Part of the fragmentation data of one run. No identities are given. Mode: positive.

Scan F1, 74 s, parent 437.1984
70.0294|30
84.0474|8
86.0267|5
86.0634|4
110.0414|15
112.0574|5
115.0577|13
120.0529|4
127.0591|27
129.0746|16
130.0231|4
136.0492|81
137.0525|10
141.0763|8
143.0561|4
143.0920|5
147.0508|9
155.0573|26
156.0537|13
169.0748|7
169.1107|9
171.0537|7
181.0760|5
189.0665|6
203.0828|100
204.0861|11
207.0938|21
208.0947|5
209.0738|5
211.0912|4
212.1206|19
226.1008|7
227.0853|4
244.1123|16
269.1455|10
286.1268|5

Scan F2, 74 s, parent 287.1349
70.0291|39
84.0109|10
84.0470|34
86.0266|12
86.0636|20
110.0415|100
112.0567|24
115.0575|19
116.0415|9
120.0525|66
122.0431|18
127.0591|13
129.0745|38
143.0553|8
143.0922|11
147.0887|8
155.0580|9
156.0508|11
166.0632|10
167.0691|20
167.0935|8
169.0845|11
171.0542|9
173.0695|9
175.0955|11
177.0800|8
178.0385|14
181.0762|11
183.1276|15
185.0817|31
195.0666|16
195.0931|17
215.0950|11
232.1223|20
235.1014|11
254.1454|12

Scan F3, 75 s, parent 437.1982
70.0294|30
84.0477|4
86.0270|4
86.0635|3
110.0414|11
112.0574|4
115.0574|10
116.0415|3
127.0590|21
129.0750|14
136.0493|84
137.0520|9
141.0763|5
143.0557|4
155.0574|21
156.0538|9
169.0754|5
169.1102|5
171.0538|5
189.0659|6
203.0829|100
204.0856|12
207.0936|23
208.0941|5
212.1205|17
226.1012|6
235.0961|3
237.1175|3
244.1132|5
254.1388|3
269.1461|9
286.1272|5

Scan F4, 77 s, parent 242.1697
69.0340|3
70.0292|5
84.0473|51
85.0064|24
86.0635|28
95.0181|5
96.0494|10
110.0415|7
112.0465|32
113.0053|27
113.0779|58
114.0130|8
114.0804|3
120.0522|4
124.0476|5
125.0443|3
129.0750|8
130.0381|4
141.0764|100
142.0796|4
152.1188|50
153.1222|4
169.0746|10
170.0818|16
180.1160|7
181.0758|6
197.1445|56
198.1474|4
225.1415|91
226.1449|6
242.1687|7

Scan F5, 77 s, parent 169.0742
70.0294|100
72.0091|20
80.0164|3
84.0465|7
96.0492|25
97.0561|3
98.0286|34
103.0223|6
106.0332|4
108.0374|5
109.0454|7
115.0247|11
116.0241|3
117.0280|7
118.0372|3
120.0522|3
121.0517|7
122.0549|6
124.0479|7
130.0379|18
132.0556|3
134.0337|26
141.0763|11
143.0467|4
151.0605|5
152.0460|10
154.0470|6
167.0601|5
169.0736|44

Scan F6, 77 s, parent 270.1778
70.0294|9
84.0473|10
86.0635|5
98.0287|28
109.0460|6
110.0407|11
112.0580|4
113.0784|6
115.0578|4
119.0313|3
120.0521|8
125.0433|3
129.0747|6
136.0588|3
138.1016|13
141.0764|15
147.0296|3
155.0576|3
166.0997|14
183.1277|76
184.1307|7
211.1249|100
212.1281|9
253.1499|6
270.1776|14

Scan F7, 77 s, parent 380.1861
70.0294|16
83.0273|4
84.0111|9
84.0475|13
86.0270|10
86.0633|20
93.0125|4
95.0288|5
102.0238|4
110.0415|100
111.0440|7
112.0564|6
115.0578|10
120.0521|6
127.0595|13
129.0386|4
129.0753|21
136.0479|15
139.0607|4
141.0404|4
141.0764|5
143.0559|6
143.0924|4
155.0574|11
156.0527|96
157.0558|10
169.0777|5
171.0534|9
197.0822|8
197.1080|18
198.1089|4
211.0965|4
226.1002|4
251.1337|4
269.1462|5
380.1843|14

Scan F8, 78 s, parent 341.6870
70.0294|43
84.0473|33
86.0273|15
86.0637|10
110.0416|32
112.0574|9
115.0577|20
116.0425|11
120.0523|34
127.0591|100
129.0748|74
130.0595|12
136.0494|12
141.0764|17
143.0562|13
143.0920|13
147.0878|14
155.0574|88
156.0565|12
169.0751|16
169.1106|20
171.0537|16
175.0967|9
186.1024|11
187.0868|8
195.0914|8
204.1146|36
211.0988|9
212.1198|12
226.1020|18
231.1068|8
254.1359|11
275.1570|13
283.1264|10
285.1503|10
311.1629|8

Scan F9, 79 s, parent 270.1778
70.0295|7
84.0473|6
86.0633|6
98.0286|29
109.0464|4
110.0405|9
112.0574|3
113.0781|7
115.0576|3
120.0522|6
129.0744|5
138.1015|14
141.0763|15
166.0993|15
183.1277|82
184.1304|8
211.1249|100
212.1280|9
253.1496|5
270.1773|15

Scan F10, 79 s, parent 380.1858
70.0295|13
83.0272|3
84.0110|7
84.0473|10
86.0271|8
86.0634|17
93.0125|3
95.0283|5
110.0415|100
111.0439|7
112.0575|5
115.0573|8
120.0525|7
127.0594|11
129.0388|5
129.0749|19
136.0492|11
141.0760|6
143.0558|6
143.0931|3
155.0574|10
156.0525|87
157.0545|8
171.0534|8
173.0700|3
175.0966|4
197.0823|6
197.1081|16
214.1084|4
269.1479|4
380.1841|14

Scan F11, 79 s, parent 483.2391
70.0294|80
84.0471|24
86.0270|42
86.0634|17
110.0415|24
115.0581|36
127.0592|77
129.0748|89
136.0489|17
141.0767|60
143.0563|39
143.0921|25
145.0353|23
155.0570|100
156.0542|22
166.0309|20
169.0744|35
171.0532|72
186.1019|19
188.0493|19
189.0665|77
211.0892|17
212.1203|17
226.1010|35
242.0976|61
244.1130|22
245.0969|30
268.1156|23
276.1045|36
276.1565|18
285.1428|20
286.1263|50
294.1429|16
311.1693|22
411.2099|58
411.7095|32

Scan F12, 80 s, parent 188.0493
91.0219|25
115.0251|46
116.0306|9
117.0292|22
118.0365|100
119.0396|7
142.0395|31
143.0473|80
144.0545|25
146.0348|29
155.0362|3
170.0369|11

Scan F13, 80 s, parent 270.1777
70.0292|5
84.0473|5
86.0631|6
98.0285|28
110.0380|6
113.0779|7
120.0525|5
129.0748|4
138.1016|14
141.0766|14
166.0993|16
183.1276|81
184.1309|7
211.1250|100
212.1283|10
253.1501|5
270.1775|14

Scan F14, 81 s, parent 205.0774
91.0219|10
115.0252|23
116.0297|3
117.0297|15
118.0365|100
119.0398|5
130.0380|18
132.0538|27
142.0395|23
143.0473|46
144.0550|38
146.0348|78
147.0382|4
159.0677|12
170.0372|17
188.0494|10

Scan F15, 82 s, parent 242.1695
70.0297|8
84.0475|44
85.0061|19
86.0633|30
96.0499|5
110.0414|11
112.0467|22
113.0052|22
113.0782|67
114.0130|11
120.0523|8
124.0482|3
129.0749|9
130.0383|5
141.0764|100
142.0805|4
152.1186|46
169.0741|10
170.0821|13
180.1178|8
197.1443|46
198.1478|4
225.1412|76
226.1444|5
242.1695|5

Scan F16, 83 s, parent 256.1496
70.0294|82
71.0332|3
84.0473|38
86.0634|13
101.0766|3
110.0416|10
115.0575|5
116.0418|3
120.0524|7
127.0591|69
128.0614|3
129.0749|43
130.0593|53
131.0627|4
147.0875|68
148.0896|5
155.0573|30
156.0574|3
183.1275|43
184.1314|4
195.0931|5
209.1091|8
211.1251|10
226.1370|17
227.1226|5
244.1491|100
245.1516|10

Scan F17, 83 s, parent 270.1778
70.0292|3
84.0471|3
86.0635|6
98.0287|27
110.0369|3
113.0781|6
138.1017|13
141.0763|12
166.0993|16
183.1275|74
184.1310|7
211.1249|100
212.1280|9
253.1500|5
270.1773|15

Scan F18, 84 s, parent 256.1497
70.0293|85
71.0323|3
84.0473|38
86.0634|14
101.0764|4
110.0413|9
115.0575|5
116.0411|3
120.0524|7
127.0590|76
128.0620|4
129.0748|44
130.0591|52
131.0627|3
147.0876|69
148.0896|6
155.0570|36
183.1277|47
184.1298|4
195.0927|6
209.1095|8
211.1251|9
226.1373|18
227.1217|5
244.1490|100
245.1528|10

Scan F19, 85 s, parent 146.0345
65.0029|5
89.0060|8
90.0131|8
91.0216|100
111.9921|5
112.9997|8
115.0248|25
116.0277|8
117.0287|82
118.0363|58
119.0400|4
126.0103|4
127.0272|4
128.0233|4
142.0388|7
143.0470|29
144.0545|32

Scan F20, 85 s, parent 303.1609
70.0292|17
84.0108|13
84.0473|16
86.0634|10
98.0286|9
110.0417|57
111.0457|3
112.0569|5
115.0574|4
120.0526|11
129.0750|36
146.0356|5
156.0526|100
157.0553|7
172.0894|5
175.0643|8
176.0966|3
181.0753|31
183.1272|8
188.0500|5
200.0871|10
209.0733|10
217.1149|36
218.1184|6
231.1067|8
245.1122|82
246.1156|15
266.1461|5
284.1579|9
287.1369|6

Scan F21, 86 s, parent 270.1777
86.0630|5
98.0287|25
110.0310|4
113.0778|7
138.1017|13
141.0764|14
166.0996|16
183.1277|81
184.1308|7
211.1250|100
212.1278|8
253.1499|5
270.1777|15

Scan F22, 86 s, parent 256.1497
70.0294|94
71.0320|3
84.0473|46
86.0631|15
98.0284|4
101.0766|3
110.0414|10
115.0571|5
116.0415|5
120.0524|9
127.0592|70
128.0620|6
129.0749|46
130.0587|57
131.0635|3
147.0876|74
148.0894|5
155.0570|32
183.1273|41
184.1312|3
195.0926|6
209.1097|8
211.1249|8
226.1373|19
227.1221|6
244.1491|100
245.1532|9

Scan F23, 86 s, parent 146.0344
65.0019|5
89.0058|6
90.0138|7
91.0220|100
92.0248|3
103.0225|4
112.9997|5
115.0251|28
116.0294|7
117.0286|71
118.0361|56
127.0270|5
142.0387|6
143.0469|29
144.0550|23

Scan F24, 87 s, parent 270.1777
86.0633|6
98.0287|32
110.0309|5
113.0779|8
138.1017|14
141.0765|16
166.0997|16
183.1278|83
184.1310|8
211.1250|100
212.1287|9
253.1499|5
270.1777|14

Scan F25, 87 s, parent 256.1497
70.0294|87
71.0331|5
84.0474|47
85.0515|3
86.0629|15
110.0415|13
112.0568|4
115.0576|8
120.0524|11
125.0441|4
127.0592|68
128.0616|3
129.0747|43
130.0591|49
136.0504|4
147.0876|70
148.0888|5
155.0574|27
175.0985|4
183.1274|43
184.1306|3
195.0937|11
209.1098|6
211.1254|7
226.1376|18
244.1490|100
245.1523|8

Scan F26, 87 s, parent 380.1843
70.0292|4
84.0109|4
84.0476|3
86.0635|12
95.0284|4
110.0416|95
111.0442|7
115.0572|4
127.0590|4
129.0750|7
155.0576|4
156.0526|100
157.0554|7
173.1052|5
188.0494|5
197.1081|19
269.1454|3
380.1838|15

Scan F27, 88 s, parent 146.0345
65.0029|4
89.0058|9
90.0138|8
91.0219|100
92.0249|4
103.0230|4
113.0000|3
115.0251|27
116.0300|12
117.0287|89
118.0362|71
119.0407|3
127.0267|4
128.0244|4
142.0392|5
143.0476|34
144.0546|32

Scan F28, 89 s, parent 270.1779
86.0636|6
98.0288|31
110.0307|6
113.0780|9
138.1016|13
141.0766|15
166.0998|16
183.1278|82
184.1309|8
211.1250|100
212.1283|8
253.1497|5
270.1777|13

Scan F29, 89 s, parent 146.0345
65.0022|3
89.0065|8
90.0137|8
91.0219|100
92.0251|4
103.0230|4
115.0252|26
116.0292|8
117.0287|82
118.0362|59
119.0400|3
127.0262|4
142.0387|7
143.0469|32
144.0544|28

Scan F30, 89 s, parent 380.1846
70.0292|5
84.0111|5
86.0631|13
110.0416|100
111.0448|7
120.0528|4
127.0592|5
129.0749|6
136.0492|4
156.0527|100
157.0556|8
171.0539|3
173.1061|6
188.0497|5
197.1084|17
269.1460|4
380.1836|13

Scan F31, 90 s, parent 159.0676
91.0213|5
103.0242|9
105.0389|9
115.0252|68
116.0218|14
117.0285|98
118.0334|8
130.0379|100
131.0430|12
132.0539|62
133.0572|4
140.0228|11
141.0305|4
142.0391|27
143.0470|9
157.0510|4
159.0670|10

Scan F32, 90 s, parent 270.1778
86.0634|6
98.0286|32
110.0308|6
113.0780|10
138.1019|13
141.0766|17
166.0994|15
183.1278|84
184.1309|8
211.1251|100
212.1284|9
253.1499|5
270.1772|15

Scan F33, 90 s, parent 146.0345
65.0022|3
89.0060|7
90.0133|8
91.0218|100
92.0256|5
103.0235|3
115.0252|27
116.0296|7
117.0288|87
118.0362|52
127.0262|4
128.0234|3
142.0401|5
143.0472|32
144.0545|25

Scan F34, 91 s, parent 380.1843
70.0295|4
84.0115|6
84.0475|4
86.0267|3
86.0633|15
93.0127|3
95.0280|3
110.0416|100
111.0442|7
115.0581|4
120.0528|5
127.0583|5
129.0390|4
129.0748|9
136.0499|5
146.0351|5
155.0567|4
156.0528|98
157.0552|7
171.0535|4
173.1060|11
188.0499|7
197.1084|16
269.1455|4
380.1840|12

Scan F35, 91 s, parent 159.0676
89.0057|4
90.0131|5
91.0213|4
103.0229|6
105.0395|7
115.0250|71
116.0221|10
117.0286|100
118.0340|9
130.0381|99
131.0437|9
132.0540|65
133.0580|3
140.0236|12
142.0393|20
143.0467|10
157.0510|5
159.0679|11

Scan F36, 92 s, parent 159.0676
89.0061|5
90.0132|4
91.0218|4
103.0240|10
105.0387|8
115.0251|73
116.0228|13
117.0285|95
118.0333|8
130.0381|100
131.0438|11
132.0536|60
140.0239|13
141.0311|4
142.0390|28
143.0463|11
157.0525|5
159.0663|10

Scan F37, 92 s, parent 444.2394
70.0293|20
84.0473|4
86.0634|11
115.0573|6
127.0596|6
129.0753|9
130.0228|19
133.0345|5
146.0358|5
147.0513|54
148.0549|4
155.0568|6
169.1116|3
171.0532|4
173.1061|29
174.1095|4
185.1439|3
188.0501|16
213.0675|10
226.1008|4
227.0858|14
230.0958|30
231.1000|5
242.1696|4
244.1129|100
245.1157|15
272.1207|4
403.1677|3

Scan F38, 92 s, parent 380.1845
70.0291|7
84.0102|6
84.0473|4
86.0272|5
86.0632|16
93.0134|3
95.0284|3
110.0416|100
111.0436|6
115.0576|4
120.0525|8
127.0593|7
129.0379|3
129.0756|12
136.0484|5
141.0407|5
143.0561|4
146.0353|6
155.0575|6
156.0524|91
157.0550|6
171.0544|5
173.1065|13
188.0496|14
197.1082|17
269.1452|4
380.1840|12

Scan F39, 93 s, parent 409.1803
118.0367|3
144.0555|7
146.0348|34
147.0383|4
159.0678|6
188.0495|100
189.0529|14
205.0777|12

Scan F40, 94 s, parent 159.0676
89.0049|5
90.0138|4
98.9444|3
103.0237|8
104.0180|3
105.0395|8
115.0252|72
116.0220|11
117.0284|100
118.0342|7
130.0382|98
131.0432|9
132.0539|58
133.0565|5
140.0235|11
141.0301|4
142.0394|25
143.0462|12
157.0507|4
159.0670|13

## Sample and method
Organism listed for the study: Skin microbe isolates
Acquired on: impact HD
Study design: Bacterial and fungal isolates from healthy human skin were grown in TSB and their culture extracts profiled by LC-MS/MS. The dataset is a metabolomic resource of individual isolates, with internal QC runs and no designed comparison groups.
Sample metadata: material: culture extract of skin isolate; extract: SPE HLB, 100% MeOH elution; setting: human skin isolate; medium: TSB
Project: Human Skin Microbiome Isolates
